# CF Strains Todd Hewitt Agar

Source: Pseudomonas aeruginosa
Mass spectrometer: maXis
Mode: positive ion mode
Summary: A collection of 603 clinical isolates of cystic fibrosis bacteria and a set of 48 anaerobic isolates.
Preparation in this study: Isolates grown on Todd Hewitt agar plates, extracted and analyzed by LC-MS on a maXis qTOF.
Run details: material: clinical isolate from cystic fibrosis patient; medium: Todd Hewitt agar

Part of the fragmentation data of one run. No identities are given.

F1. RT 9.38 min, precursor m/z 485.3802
strong (>30%): 485.3796
medium (5-30%): 62.9279 90.1153 101.0608 127.0846 153.0910 155.0799 164.0997 197.0817 211.0918 219.1063 227.2042 233.1820 256.2599 259.2599 268.2673 274.1831 278.1640 279.1496 286.8377 313.2072 318.1449 337.9749 355.1002 355.2013 367.2993 376.1760 389.0425 389.1680 395.2979 443.3541 482.5162 483.3637

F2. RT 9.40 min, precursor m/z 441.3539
strong (>30%): 441.3531
medium (5-30%): 133.0835 151.1492 165.0484 166.0870 203.1389 230.1533 253.1571 258.1888 284.2311 293.9551 302.1332 329.1995 347.3215 383.2923 395.2902 399.2405 438.5128 439.2700
weak (<5%): 259.0328 270.3128 310.3221 311.2928 387.3662 438.3955

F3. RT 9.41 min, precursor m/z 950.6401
strong (>30%): 286.1794 288.1947
medium (5-30%): 107.9677 194.9983 235.1533 253.2267 284.2646 286.1480 287.1443 287.1856 288.1591 289.1982 290.1967 685.4305 686.4401 947.5997
weak (<5%): 77.9574 139.1129 196.0004 249.0776 284.1653 285.2173 287.2689 288.1321 324.1084 351.2747 357.0722 423.0402 442.7977 467.2334 585.6495 611.4392 687.4434 735.4067 756.5435 947.5036

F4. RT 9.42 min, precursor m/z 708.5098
strong (>30%): 551.3279 607.3936 663.4564
medium (5-30%): 81.0718 108.0916 117.0926 193.0836 215.1403 221.8575 233.1795 234.1515 297.0101 306.1827 311.3050 338.0664 377.2217 387.1667 439.2076 487.3274 495.2653 496.2703 523.4630 551.4350 552.3287 552.4312 561.2582 566.6447 608.3931 608.5082 615.8220 641.3693 655.3448 664.4559 688.5020 705.4932 708.5179

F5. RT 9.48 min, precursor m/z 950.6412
strong (>30%): 286.1787 288.1945
medium (5-30%): 285.1422 285.1769 286.1211 287.1870 289.1970 356.0741
weak (<5%): 131.8846 157.9924 166.0997 167.8079 170.9123 176.1258 194.1291 209.1181 218.9210 255.0013 264.1029 276.9056 284.2076 286.2354 287.8419 289.1188 290.1752 290.7193 291.1092 291.1940 293.1865 365.1841 366.1306 430.1681 449.3872 463.8278 682.4747 782.6013

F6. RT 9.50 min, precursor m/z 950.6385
strong (>30%): 286.1790 288.1953 289.1991
medium (5-30%): 287.1825 288.2366 290.2013 782.5988
weak (<5%): 76.0767 147.9910 161.0983 168.0653 186.0548 191.7734 194.1261 220.9727 287.3528 289.1450 290.8206 290.8817 291.1462 357.1519 360.1411 577.5228 663.4473 665.3564 685.4199 836.6210

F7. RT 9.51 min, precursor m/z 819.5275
strong (>30%): 157.0827 184.0739 685.4350 686.4319
medium (5-30%): 96.9389 121.0599 125.0022 133.0788 152.0792 154.1109 154.1306 156.1423 158.0889 159.0886 175.1298 185.0745 222.9778 251.0137 252.8722 267.1741 272.2672 273.0813 312.9115 319.2164 336.1382 352.8072 460.2720 467.1985 491.0993 523.4896 663.4526 687.4402 699.4355 751.3188 816.5560 817.5093

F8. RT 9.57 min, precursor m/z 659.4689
strong (>30%): 439.2022 495.2652 551.3290 607.3892
medium (5-30%): 383.1422 496.2653 552.3331 659.4717
weak (<5%): 551.4386 607.4620 608.3949

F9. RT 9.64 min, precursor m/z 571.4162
strong (>30%): 571.4177
medium (5-30%): 86.0999 89.0578 113.1319 116.0129 131.0751 144.0777 149.0181 153.0810 176.0649 177.1322 200.1295 203.0904 204.1570 205.1251 206.1302 221.0465 227.1560 229.2190 239.1449 241.1689 250.3086 274.2322 283.2577 287.1438 297.1158 309.0621 323.8860 333.0805 371.1990 399.1684 403.1992 509.3274 515.3524 544.2592 569.3822

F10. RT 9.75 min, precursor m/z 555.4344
strong (>30%): 190.1217 234.1130 236.1266 252.1195 254.1378 255.1450 386.2285 446.2513 498.3564
medium (5-30%): 93.0391 102.0726 121.0621 135.1231 140.1464 142.9752 146.0580 162.1270 172.1046 180.1347 181.1259 206.1153 208.1347 218.0747 218.1139 219.1330 237.1308 262.0425 301.0560 388.2391 407.2080 442.2623 443.2913 450.2074 500.3746 524.7826 553.6356

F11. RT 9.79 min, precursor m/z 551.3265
strong (>30%): 551.3254
medium (5-30%): 107.0565 109.1025 144.0826 153.0492 162.1295 164.1047 166.0636 181.1205 189.1125 190.1246 201.1264 209.0748 217.1655 222.1209 229.1440 236.1293 254.1415 265.2541 315.6958 333.1860 357.1972 363.2513 367.3525 381.2521 381.2804 391.2768 414.2932 430.2668 496.2851 514.2998 525.2925 549.2007
weak (<5%): 81.0699 142.8230 180.1346

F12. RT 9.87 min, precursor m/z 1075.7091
strong (>30%): 413.2652 685.4285 686.4349
medium (5-30%): 233.1755 262.1676 338.2192 359.2322 408.3152 414.2644 415.2870 417.2532 500.2470 551.8679 608.5215 642.3046 679.0759 685.5357 686.2228 686.2957 686.5033 686.9156 687.4360 687.5826 687.7286 688.4440 690.9751 692.4390 703.4582 749.4122 805.7175 1071.7723 1075.6975
weak (<5%): 506.9207 665.6994 685.5928 686.3478

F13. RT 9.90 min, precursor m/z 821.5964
strong (>30%): 685.4333 821.6013
medium (5-30%): 133.0807 135.1093 156.1041 156.1339 157.0875 158.1574 175.1353 177.1113 184.0766 212.8400 229.1441 233.1730 269.1537 301.1147 331.2550 340.9932 345.2647 350.1680 413.2623 425.2633 428.3024 430.1722 433.3694 436.2836 464.1361 505.3476 561.4653 595.3689 621.4240 658.3711 686.4431 686.6305 720.3094 776.6771

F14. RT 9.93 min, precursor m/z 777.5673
strong (>30%): 117.0906 551.3239 607.3897 663.4466 777.5691
medium (5-30%): 115.0801 118.0840 118.1294 124.1214 130.1573 157.1065 160.0328 175.1323 183.2134 183.8353 186.1254 195.0055 200.1296 229.9540 233.1734 286.1856 288.2071 349.1983 371.2375 388.2270 495.2737 535.3408 551.7517 556.2858 591.2910 606.3663 608.3869 664.4478 737.9634 774.6111 775.6295

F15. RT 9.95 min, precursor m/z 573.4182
strong (>30%): 573.4177
medium (5-30%): 83.0869 103.1114 114.0927 149.0561 177.0876 178.0912 193.0860 202.1227 202.9573 204.0975 211.0887 221.9801 239.0465 240.0680 247.0977 248.0886 248.1257 259.2372 266.1529 283.1157 292.3005 331.2331 355.0660 368.7289 371.1530 406.0690 429.2855 461.2971 463.3049 512.3742 527.7599 531.2639 553.4665 568.5192 571.4240

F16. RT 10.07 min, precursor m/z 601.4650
strong (>30%): 601.4644
medium (5-30%): 117.0752 121.0664 123.0430 142.1301 175.1403 189.9745 219.0619 231.7844 232.1326 233.1119 243.2201 259.1252 260.1631 269.0653 329.2351 374.1925 375.2175 376.9085 400.1779 403.7890 407.3520 415.2458 423.3709 432.8558 435.1709 463.3135 471.3584 492.3511 543.4387 557.3619 580.4932 598.4948 598.6613 598.8753 599.5176

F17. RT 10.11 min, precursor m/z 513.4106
strong (>30%): 513.4116
medium (5-30%): 401.2181
weak (<5%): 109.1002 125.0865 145.1006 151.1513 164.1452 184.8931 211.2040 217.7954 219.2088 232.8295 239.1385 244.0669 250.0788 250.2014 252.1832 253.3146 256.2651 283.1723 283.2610 284.2572 292.9497 329.1950 359.2358 412.4065 441.3045 445.2513 457.2795 458.3004 459.2867 469.3308 470.2967 510.8354 511.3028 511.3949

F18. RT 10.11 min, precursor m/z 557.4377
strong (>30%): 557.4382
medium (5-30%): 101.0566 123.1222 135.1159 179.1458 514.3457 523.9575 555.3643
weak (<5%): 106.0897 121.1056 157.0315 177.1135 185.1068 217.1856 233.1663 255.2197 279.2818 293.1335 300.2694 327.4013 333.1346 334.9731 335.3297 344.7764 355.1968 356.4005 406.3692 431.2355 457.2898 458.2859 463.0306 482.7204 554.8755 555.2003 555.4292 555.8678

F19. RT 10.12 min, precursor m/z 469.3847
strong (>30%): 469.3860
medium (5-30%): 86.0962 124.0703 128.1443 141.0465 164.1477 165.1221 172.1138 176.1834 198.9678 233.0055 240.2650 242.9550 244.8564 287.8075 303.0316 311.0851 314.2170 316.7310 335.2351 355.0747 379.0763 396.2185 427.3104 442.3700 444.3835 448.8661 455.3883 459.5211 466.5051 466.5129 467.4084 467.5374
weak (<5%): 243.9675 289.1987 463.8737

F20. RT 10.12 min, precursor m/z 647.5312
strong (>30%): 137.0689 645.4846 647.5264
medium (5-30%): 117.0880 135.0004 144.1086 157.1187 174.0133 193.0830 216.9220 231.1128 260.1500 264.1443 264.2574 272.2045 288.1955 329.2409 360.0916 377.3636 378.2910 429.2709 459.9004 514.3505 521.4487 533.4513 534.4803 575.4696 583.0818 587.5594 594.4509 622.8652 623.4241 623.9274 644.6037 644.7198 644.9218

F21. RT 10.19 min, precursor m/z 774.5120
strong (>30%): 774.5136
medium (5-30%): 117.0978 137.1316 146.1132 148.1289 176.1363 178.1179 180.9413 194.9997 233.1680 235.1654 258.1663 277.1205 278.1109 297.1257 305.1780 313.2845 333.1317 334.1691 336.1573 429.3271 464.3200 494.2766 503.3249 528.7153 546.3441 636.4896 692.4872 712.4662 717.4438 737.5140 770.5117 771.0084 771.5032 771.9968 772.4856

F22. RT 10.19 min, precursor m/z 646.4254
strong (>30%): 215.1605 646.4283
medium (5-30%): 111.1154 115.1069 125.0979 128.0410 136.9245 155.0155 157.1207 177.1191 206.1406 208.2507 231.1404 235.1718 242.2800 253.1190 293.6959 313.1931 314.2000 319.2237 333.9049 381.3369 422.3288 430.3245 465.1257 477.3510 480.9845 509.8440 533.4496 544.6354 549.4694 597.7477 601.3936 632.5986 643.6564 644.4830

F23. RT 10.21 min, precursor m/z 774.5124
strong (>30%): 772.4971 774.5132
medium (5-30%): 87.0581 103.0730 109.0982 110.0659 117.0907 120.9636 125.1356 132.1036 165.0967 177.1083 185.1177 195.0013 230.1499 234.1693 247.8269 260.2239 310.2725 334.1651 365.1645 369.2444 408.2391 415.2255 470.2109 565.2722 605.9205 690.4974 705.5787 713.4850 714.4882 715.4818 753.0412 770.4445 771.0157 772.0290

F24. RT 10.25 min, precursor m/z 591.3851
strong (>30%): 310.3067 479.2568 480.2667 591.3868
medium (5-30%): 108.0812 121.0691 121.0993 136.1208 151.0465 166.0945 167.0710 179.0849 186.1281 193.0507 195.0611 199.1241 211.0620 213.0706 286.1444 309.1944 311.3150 337.2479 350.1277 388.1841 391.2861 392.2603 421.2595 531.3665 532.3671 533.3833 534.4214 552.3540 583.6446 589.3369 589.4142 589.5381

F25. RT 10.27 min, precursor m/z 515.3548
strong (>30%): 515.3530
medium (5-30%): 59.9382 111.0421 123.1158 129.1411 135.0422 153.0049 157.0916 161.1286 164.1506 186.1254 189.0250 196.0114 223.1680 255.3123 256.2678 267.1580 280.1401 283.2698 284.2648 284.8076 285.1130 285.2876 296.1573 302.9421 305.1502 309.1288 346.3180 357.1408 361.3079 398.1923 401.2367 412.4073 417.2132 457.2746 513.4147

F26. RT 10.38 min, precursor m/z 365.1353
strong (>30%): 121.1038 137.1318 151.1493 169.7967 169.9910 183.1866 184.8883 189.0389 197.2158 213.1418 221.1179 225.1591 266.1747 284.2910 285.2905 292.2705 324.3161 342.1763

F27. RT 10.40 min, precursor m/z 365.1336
strong (>30%): 95.0866 107.0895 116.0516 116.1094 140.9644 149.1057 183.1878 201.0504 210.0937 284.2920 285.2978 289.1182 336.9780 345.1871 349.3213 363.1621 363.3279
medium (5-30%): 184.8963 225.1086

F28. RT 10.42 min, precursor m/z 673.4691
strong (>30%): 99.0820 115.0728 137.0688 157.0808 157.1203 158.1213 159.1363 177.1172 195.1444 215.1722 233.1740 291.2176 294.9339 353.2369 354.2390 429.2871 459.3387 495.2892 503.2356 539.3331 608.3948 610.4756 611.4688 612.4764 615.4219 669.4506 669.5064 670.4315 670.5922 670.9474 671.4820
medium (5-30%): 118.0949 199.1550 256.1579 307.1572 417.2578

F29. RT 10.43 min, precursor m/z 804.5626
strong (>30%): 286.1804 288.1938
medium (5-30%): 66.8995 70.8854 81.0055 99.0797 115.0749 117.0935 157.1040 158.1048 175.1337 176.1363 186.1280 215.1439 216.9341 233.1692 235.2050 242.1889 244.1699 245.1711 255.1471 258.1631 273.1809 287.1859 289.2005 291.2161 302.2050 331.2017 392.9220 446.2804 562.3367 652.4061 678.9279 687.1249 801.6169 802.6778

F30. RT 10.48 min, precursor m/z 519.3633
strong (>30%): 519.3671
medium (5-30%): 112.1171 134.0943 161.0806 181.9587 190.9008 195.0828 212.9847 232.0629 237.1386 259.0836 267.2651 272.1852 283.2696 295.3366 319.1027 331.6997 339.1890 343.3645 363.1693 364.1896 395.1236 404.2525 406.9028 407.2392 419.2253 449.3089 467.1984 468.2431 476.2914 481.1804 516.3570 517.2827 517.3221 517.4243 517.4618
